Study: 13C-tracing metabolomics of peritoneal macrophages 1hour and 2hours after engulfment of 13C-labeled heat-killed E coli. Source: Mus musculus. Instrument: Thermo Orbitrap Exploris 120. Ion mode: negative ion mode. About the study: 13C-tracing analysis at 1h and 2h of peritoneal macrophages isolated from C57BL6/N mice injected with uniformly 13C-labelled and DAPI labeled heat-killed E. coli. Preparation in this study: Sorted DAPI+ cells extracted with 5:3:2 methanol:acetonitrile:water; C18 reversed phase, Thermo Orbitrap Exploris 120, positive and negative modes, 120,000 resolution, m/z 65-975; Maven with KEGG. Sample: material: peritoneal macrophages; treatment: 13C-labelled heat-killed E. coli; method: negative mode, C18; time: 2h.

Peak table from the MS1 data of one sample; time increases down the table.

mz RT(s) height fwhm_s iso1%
816.576 159 1.6e5 16 -
611.329 159 1.6e5 8 -
648.308 159 1.5e5 13 -
575.248 159 1.4e5 16 -
72.993 159 1.3e5 17 -
577.264 159 1.1e5 2 -
129.056 159 1.0e5 4 -
777.625 159 3.9e5 1 64
399.221 159 2.4e5 2 -
160.937 159 2.0e5 5 -
99.926 159 3.7e5 36 -
649.519 159 1.2e5 6 -
393.278 159 9.9e4 2 -
97.328 160 1.6e5 1 -
673.481 160 1.6e5 9 -
701.147 160 1.1e5 1 -
120.032 160 4.8e5 83 -
526.203 160 2.2e5 11 -
365.295 160 1.5e5 2 -
387.294 160 9.1e4 2 -
510.342 160 8.6e4 2 -
872.574 160 3.8e5 3 -
540.330 160 1.6e5 9 -
91.816 160 1.4e5 3 -
160.868 160 1.3e5 2 -
285.083 160 1.3e5 15 -
746.513 160 1.3e5 2 -
345.168 160 1.1e5 4 -
712.988 160 8.5e4 2 -
673.463 160 1.4e5 3 -
80.002 160 1.3e5 27 -
365.226 161 5.8e5 2 35
659.544 161 4.1e5 2 43
465.085 161 2.1e5 1 -
527.254 161 2.1e5 8 -
80.975 161 1.2e5 3 -
467.082 161 8.6e4 1 -
825.565 161 5.1e5 3 -
97.328 161 1.9e5 2 -
547.235 161 1.2e5 8 -
121.016 161 1.1e5 5 -
144.041 161 1.0e5 5 -
712.486 161 9.7e4 3 -
173.046 161 9.4e4 6 -
168.989 161 7.8e4 1 -
503.209 161 5.0e5 34 -
405.305 161 1.1e5 4 -
403.289 161 7.4e4 2 -
299.259 161 1.9e5 2 -
365.239 161 1.5e5 15 -
335.236 161 1.5e5 3 -
101.024 161 1.3e5 6 -
518.263 161 1.3e5 7 -
148.994 161 1.2e5 5 -
647.466 161 1.2e5 6 -
88.004 161 1.1e5 5 -
846.623 161 9.4e4 2 -
686.973 161 8.7e4 3 -
450.298 161 8.1e4 3 -
365.280 162 6.7e5 45 -
826.569 162 3.1e5 3 -
743.543 162 3.0e5 6 -
687.579 162 1.7e5 9 49
389.283 162 1.6e5 11 -
824.577 162 1.3e5 4 -
727.610 162 1.1e5 2 -
667.315 162 1.1e5 3 -
729.563 162 8.6e4 4 -
80.917 162 6.4e5 55 -
254.221 162 3.5e5 3 -
97.328 162 1.9e5 2 -
681.551 162 1.6e5 3 -
127.341 162 1.5e5 5 -
408.269 162 1.4e5 4 -
612.387 162 1.3e5 4 -
349.205 162 1.3e5 2 -
457.275 162 1.2e5 3 -
381.241 162 1.2e5 8 -
297.244 162 1.1e5 2 -
147.019 162 9.0e4 3 -
91.317 162 3.2e5 4 -
591.333 162 1.9e5 18 -
613.560 162 1.9e5 9 -
284.268 162 1.6e5 5 -
519.258 162 1.3e5 19 -
132.954 162 1.3e5 7 -
539.390 162 1.2e5 8 -
847.569 162 1.2e5 7 -
91.816 162 1.2e5 1 -
341.167 162 1.2e5 5 -
817.580 162 1.1e5 2 -
797.556 162 9.7e4 3 -
240.077 162 9.0e4 2 -
769.623 163 5.1e5 2 -
766.613 163 4.2e5 2 -
499.250 163 1.9e5 17 -
916.591 163 1.7e5 2 -
518.281 163 1.5e5 2 -
611.329 163 1.4e5 11 -
158.941 163 1.2e5 2 -
772.634 163 1.1e5 2 -
765.610 163 2.7e5 2 -
787.551 163 2.6e5 2 -
665.317 163 1.9e5 18 -
160.911 163 1.4e5 9 -
149.995 163 1.2e5 2 -
447.245 163 1.7e5 5 -
187.098 163 1.1e5 2 -
411.348 163 1.1e5 1 -
420.153 163 2.6e5 11 -
764.607 163 2.1e5 3 -
617.482 163 1.3e5 13 -
353.032 163 9.3e4 2 -
773.634 163 8.8e4 3 -
915.588 164 5.4e5 3 -
767.617 164 3.8e5 3 66
167.837 164 1.8e5 3 -
762.508 164 1.3e5 3 -
192.083 164 1.0e5 6 -
422.150 164 9.2e4 6 -
793.557 164 9.1e4 3 -
871.691 164 8.9e4 3 -
739.514 164 8.1e4 2 -
369.268 164 6.2e5 3 -
471.274 164 1.7e5 5 -
178.067 164 1.3e5 5 -
112.999 164 1.2e5 3 -
91.816 164 1.2e5 4 -
331.284 164 1.1e5 4 -
345.168 164 1.1e5 5 -
677.448 164 1.0e5 2 -
65.482 164 9.7e4 44 -
837.547 164 8.4e4 2 -
852.583 164 7.9e4 2 -
315.210 164 3.2e5 2 34
545.238 164 2.7e5 4 -
375.221 164 2.7e5 1 -
793.535 164 1.7e5 15 -
97.328 164 1.6e5 3 -
525.357 164 1.6e5 2 -
518.281 164 1.4e5 12 -
126.905 164 1.3e5 13 -
343.177 164 1.0e5 11 -
890.575 164 9.2e4 2 -
341.137 164 7.9e4 2 -
278.188 164 1.0e5 2 -
329.249 165 4.4e5 3 24
365.226 165 4.0e5 1 -
753.625 165 1.9e5 2 -
147.959 165 1.2e5 7 -
363.249 165 9.3e4 2 -
615.360 165 9.2e4 4 -
846.563 165 8.9e4 2 -
723.497 165 8.3e4 4 -
430.215 165 8.0e4 4 -
851.581 165 2.0e5 4 -
826.569 165 1.5e5 2 -
713.426 165 1.2e5 4 -
417.172 165 1.1e5 3 -
725.532 165 1.1e5 2 -
138.896 165 1.0e5 2 -
591.343 165 1.4e5 3 -
504.211 165 1.3e5 15 -
481.303 165 1.1e5 8 -
667.314 165 7.8e4 2 -
729.563 165 1.2e5 2 -
134.866 165 1.0e5 2 -
558.315 165 9.4e4 5 -
716.524 165 8.9e4 5 -
792.555 166 2.0e5 37 -
457.275 166 1.0e5 2 -
368.249 166 1.0e5 2 -
580.361 166 1.8e5 3 -
790.539 166 1.4e5 2 -
112.015 166 1.1e5 2 -
418.344 166 1.1e5 9 -
712.486 166 9.5e4 4 -
794.528 166 9.4e4 8 -
571.112 166 2.3e5 2 -
845.566 166 1.5e5 8 -
501.230 166 1.3e5 4 -
187.061 166 1.1e5 3 -
897.586 166 1.0e5 2 -
366.283 166 1.0e5 2 -
850.469 166 1.0e5 4 -
166.994 166 9.5e4 2 -
415.307 167 3.3e5 2 -
509.386 167 3.0e5 4 -
556.317 167 2.5e5 7 57
501.248 167 1.2e5 6 -
752.551 167 2.7e5 4 -
746.513 167 1.4e5 10 -
523.341 167 1.3e5 17 -
850.647 167 1.3e5 2 -
255.088 167 1.3e5 6 -
798.559 167 1.0e5 4 -
580.235 167 1.0e5 4 -
871.691 167 8.9e4 2 -
469.292 167 8.4e4 2 -
168.989 167 7.2e4 2 -
369.268 167 5.8e5 2 -
93.021 167 2.1e5 3 -
389.288 167 1.6e5 3 -
127.341 167 1.6e5 4 -
369.241 167 1.0e5 3 -
344.170 167 9.2e4 5 -
481.116 167 7.9e4 2 -
370.262 167 3.6e5 27 -
458.261 167 1.7e5 14 -
88.004 167 1.3e5 8 -
623.215 167 9.1e4 2 -
144.041 167 8.4e4 3 -
299.099 168 2.0e5 8 -
149.995 168 1.4e5 3 -
160.943 168 1.2e5 6 -
128.035 168 9.3e4 11 -
337.205 168 1.9e5 2 -
178.067 168 1.3e5 4 -
112.999 168 1.3e5 4 -
91.816 168 1.2e5 1 -
411.288 168 1.1e5 1 -
759.510 168 9.2e4 2 -
91.567 168 8.5e4 4 -
581.401 168 8.3e4 5 -
773.635 168 7.7e4 1 -
275.072 168 1.4e5 2 -
366.251 168 1.4e5 2 -
673.965 168 1.1e5 3 -
698.471 168 9.7e4 3 -
187.098 168 1.3e5 4 -
199.007 168 1.1e5 4 -
481.313 169 3.6e5 7 32
160.937 169 2.1e5 3 -
125.900 169 1.4e5 8 -
365.295 169 1.2e5 3 -
793.558 169 9.6e4 2 -
587.321 169 9.0e4 4 -
635.545 169 2.8e5 2 44
65.014 169 1.3e5 5 -
439.301 169 1.0e5 8 -
597.368 169 1.0e5 4 -
103.040 169 9.6e4 3 -
336.966 169 8.9e4 2 -
341.225 170 2.4e5 2 -
97.328 170 1.3e5 3 -
91.816 170 1.2e5 4 -
125.900 170 1.2e5 3 -
151.874 170 9.2e4 3 -
763.572 170 3.7e5 3 -
395.293 170 3.7e5 52 -
737.556 170 1.8e5 3 -
761.564 170 1.4e5 3 -
417.278 170 9.8e4 2 -
847.443 170 2.5e5 3 56
100.934 170 1.4e5 8 -
716.524 170 1.3e5 4 -
762.567 170 1.3e5 3 -
147.019 170 1.1e5 2 -
83.169 170 1.1e5 2 -
735.549 170 9.8e4 2 -
443.269 170 9.1e4 3 -
101.024 170 9.0e4 6 -
121.016 170 8.2e4 4 -
585.360 170 5.1e5 55 -
83.058 170 2.9e5 3 -
365.284 170 2.9e5 15 -
673.463 170 1.8e5 9 -
682.547 170 1.1e5 3 -
623.215 170 8.9e4 2 -
756.620 170 8.5e4 2 -
311.296 171 3.3e5 3 -
278.055 171 1.5e5 8 -
481.115 171 8.9e4 4 -
160.937 171 2.1e5 1 -
305.216 171 1.2e5 4 -
641.591 171 1.1e5 3 -
526.378 171 9.6e4 2 -
762.508 171 7.8e4 2 -
391.262 171 4.6e5 2 33
91.317 171 3.4e5 16 -
267.233 171 1.7e5 5 -
768.553 171 1.5e5 6 -
764.575 171 1.2e5 3 -
797.556 171 1.1e5 6 -
125.900 171 1.1e5 7 -
353.031 171 1.0e5 4 -
573.323 171 1.0e5 5 -
174.840 171 8.4e4 8 -
791.402 171 8.3e4 3 -
742.539 171 6.7e5 24 -
596.348 171 2.1e5 4 -
65.260 171 2.0e5 80 -
482.334 171 2.0e5 6 -
365.288 171 1.8e5 3 -
127.341 171 1.6e5 5 -
91.816 171 1.4e5 4 -
734.436 171 1.0e5 2 -
457.275 171 9.4e4 3 -
393.278 171 8.6e4 1 -
842.548 171 7.9e4 2 -
127.841 171 7.2e4 25 -
367.246 172 3.7e5 4 -
409.291 172 2.6e5 31 -
802.552 172 2.6e5 3 -
602.358 172 1.9e5 4 -
513.303 172 1.3e5 8 -
194.906 172 1.3e5 21 -
650.306 172 1.3e5 1 -
817.535 172 1.1e5 4 -
144.041 172 1.0e5 3 -
240.077 172 9.8e4 3 -
837.548 172 8.8e4 5 -
531.305 172 8.6e4 2 -
667.315 172 8.6e4 2 -
91.567 172 7.7e4 2 -
486.274 172 5.2e5 58 -
603.352 172 1.9e5 5 -
160.938 172 1.8e5 1 -
338.237 172 1.3e5 21 -
471.264 172 1.3e5 5 -
467.232 172 1.1e5 5 -
680.474 172 1.1e5 4 -
82.972 172 7.1e4 3 -
865.572 172 2.1e5 4 -
670.300 172 1.6e5 13 -
511.334 172 1.4e5 12 -
819.496 172 1.3e5 4 -
365.236 172 1.1e5 10 -
313.165 172 9.3e4 3 -
529.297 172 8.0e4 2 -
539.326 172 7.8e4 5 -
803.555 173 1.1e5 6 -
349.073 173 9.6e4 4 -
199.007 173 9.3e4 7 -
439.301 173 1.3e5 8 -
699.478 173 1.0e5 6 -
871.690 173 9.0e4 3 -
174.887 173 1.1e5 5 -
794.528 173 1.1e5 4 -
846.562 173 9.0e4 4 -
192.083 173 8.1e4 2 -
825.579 173 7.3e4 2 -
389.324 173 2.3e5 5 -
551.363 173 1.0e5 2 -
418.344 173 8.2e4 3 -
147.959 174 1.7e5 16 -
266.151 174 1.7e5 6 -
539.390 174 1.3e5 9 -
736.529 174 7.5e4 4 -
83.025 174 4.9e5 2 -
509.342 174 2.1e5 3 38
799.551 174 1.3e5 4 -
712.487 174 1.1e5 3 -
115.921 174 9.6e4 5 -
185.075 174 9.4e4 3 -
661.560 174 4.5e5 2 46
389.293 174 2.6e5 6 -
587.356 174 2.4e5 2 -
614.586 174 1.5e5 2 -
282.283 174 1.5e5 2 -
781.572 174 1.2e5 6 -
681.543 174 1.0e5 2 -
101.024 174 8.4e4 2 -
284.290 174 4.7e5 2 -
523.341 174 1.4e5 13 -
793.558 174 1.1e5 4 -
370.270 174 8.6e4 4 -
214.859 174 7.5e4 3 -
889.580 175 1.6e5 3 -
734.437 175 1.2e5 3 -
65.015 175 1.2e5 2 -
469.284 175 1.1e5 3 -
448.187 175 1.0e5 6 -
587.323 175 7.8e4 2 -
277.057 175 7.5e4 4 -
398.258 175 1.1e5 2 -
526.377 175 7.6e4 3 -
546.240 175 7.4e4 1 -
160.038 175 1.4e5 39 -
369.268 175 6.0e5 4 -
389.326 175 2.3e5 5 -
121.016 175 1.2e5 13 -
458.261 175 1.1e5 3 -
112.015 175 8.1e4 1 -
573.322 176 1.0e5 2 -
705.574 176 1.3e5 5 -
148.994 176 1.2e5 14 -
365.284 176 2.6e5 3 -
125.900 176 1.5e5 4 -
581.401 176 9.9e4 1 -
88.004 176 9.3e4 8 -
202.970 177 1.7e5 18 -
91.816 177 1.1e5 2 -
631.366 177 1.0e5 3 -
178.067 177 9.4e4 3 -
661.376 177 2.5e5 2 -
68.996 177 1.9e5 2 -
539.391 177 1.9e5 3 -
556.317 177 1.4e5 4 -
671.298 177 8.2e4 2 -
